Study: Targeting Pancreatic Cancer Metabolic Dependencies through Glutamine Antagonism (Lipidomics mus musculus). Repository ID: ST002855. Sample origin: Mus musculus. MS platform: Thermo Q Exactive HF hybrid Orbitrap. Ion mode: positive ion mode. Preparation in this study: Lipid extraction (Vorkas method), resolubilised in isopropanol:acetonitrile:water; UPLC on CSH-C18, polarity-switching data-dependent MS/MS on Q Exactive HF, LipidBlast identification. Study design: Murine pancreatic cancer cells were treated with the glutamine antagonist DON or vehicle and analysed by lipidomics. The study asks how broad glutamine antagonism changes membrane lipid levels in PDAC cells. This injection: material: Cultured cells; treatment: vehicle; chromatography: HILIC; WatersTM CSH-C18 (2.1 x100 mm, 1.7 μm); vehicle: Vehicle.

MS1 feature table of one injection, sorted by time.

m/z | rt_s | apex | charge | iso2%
939.545 | 697 | 1.3e4 | - | -
892.591 | 699 | 6.1e4 | 1 | -
743.578 | 699 | 4.6e4 | 1 | -
615.535 | 699 | 3.3e4 | 1 | -
875.565 | 699 | 1.7e4 | 1 | -
832.508 | 699 | 1.7e4 | - | -
792.574 | 700 | 7.6e4 | 1 | -
819.512 | 700 | 2.5e4 | 1 | -
752.522 | 700 | 1.9e4 | 1 | -
869.551 | 700 | 1.5e4 | 1 | -
775.548 | 700 | 1.4e4 | - | -
698.512 | 701 | 6.6e4 | 1 | -
906.607 | 701 | 3.3e4 | - | -
847.569 | 701 | 2.5e4 | 1 | -
587.540 | 701 | 1.5e4 | - | -
911.562 | 703 | 2.4e4 | 1 | -
629.550 | 703 | 1.6e4 | - | -
726.544 | 704 | 1.7e4 | 1 | -
858.598 | 704 | 1.3e4 | 1 | -
760.629 | 705 | 1.5e5 | 1 | 12
845.606 | 705 | 2.6e4 | 1 | -
702.544 | 707 | 4.0e4 | 1 | -
804.590 | 707 | 3.1e4 | 1 | -
737.640 | 707 | 3.0e4 | - | -
788.543 | 708 | 8.9e4 | 1 | 12
533.416 | 708 | 1.4e4 | - | -
700.525 | 710 | 4.0e4 | 1 | -
361.234 | 710 | 1.9e4 | - | -
758.483 | 710 | 1.5e4 | - | -
712.526 | 712 | 6.6e4 | 1 | -
674.512 | 712 | 3.1e4 | 1 | -
916.627 | 712 | 1.4e4 | - | -
729.592 | 713 | 9.3e4 | 1 | 17
895.567 | 713 | 3.2e4 | 1 | -
613.555 | 713 | 3.2e4 | 1 | -
751.573 | 713 | 2.3e4 | - | -
752.559 | 713 | 1.9e4 | - | -
788.558 | 714 | 6.7e4 | - | -
597.936 | 714 | 6.0e4 | - | -
873.584 | 714 | 5.5e4 | 1 | -
